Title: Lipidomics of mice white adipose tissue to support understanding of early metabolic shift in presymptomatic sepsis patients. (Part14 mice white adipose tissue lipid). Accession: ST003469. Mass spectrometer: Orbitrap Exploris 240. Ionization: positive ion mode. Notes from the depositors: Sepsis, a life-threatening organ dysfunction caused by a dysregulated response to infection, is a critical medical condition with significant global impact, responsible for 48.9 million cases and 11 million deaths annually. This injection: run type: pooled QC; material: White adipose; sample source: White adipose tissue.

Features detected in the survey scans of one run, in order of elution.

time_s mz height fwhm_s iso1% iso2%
578 611.609 2.8e6 9 48 -
578 1100.267 1.7e6 12 - -
579 560.502 4.7e6 8 43 9
579 587.465 2.0e6 9 35 -
579 794.606 1.1e6 12 45 -
579 966.317 7.2e5 48 - -
580 603.439 1.5e6 8 - -
580 768.554 1.4e6 9 59 -
580 583.513 1.1e6 10 24 -
580 726.542 1.3e6 14 - -
580 576.475 1.1e6 9 41 -
580 1005.248 9.0e5 10 70 -
581 1132.202 2.3e6 10 96 84
581 1179.190 7.0e5 12 90 71
582 790.560 2.4e6 12 45 -
582 1110.172 1.1e6 10 40 -
582 1149.219 6.5e5 8 62 44
582 832.582 5.4e6 8 51 16
582 1160.232 3.1e6 10 109 -
582 808.584 2.7e6 10 57 -
582 848.556 1.3e6 8 57 -
582 1146.215 1.1e6 10 93 -
582 824.557 6.2e5 11 60 -
583 1108.168 5.9e6 9 - -
583 789.610 2.4e6 11 - -
583 907.242 1.2e6 8 - -
583 980.334 7.8e5 22 - -
583 1178.187 6.8e5 7 - -
584 1148.215 1.3e6 9 - -
584 814.536 7.0e5 11 - -
584 1135.196 1.4e6 8 55 -
585 1109.170 2.9e6 9 - -
585 810.501 1.1e6 10 - -
585 814.612 9.4e5 9 - -
585 930.268 8.6e5 7 - -
585 981.335 7.2e5 25 - -
585 770.606 6.5e5 12 50 -
586 952.301 8.8e5 9 80 -
586 1166.135 6.7e5 8 73 -
587 878.160 3.9e6 14 - -
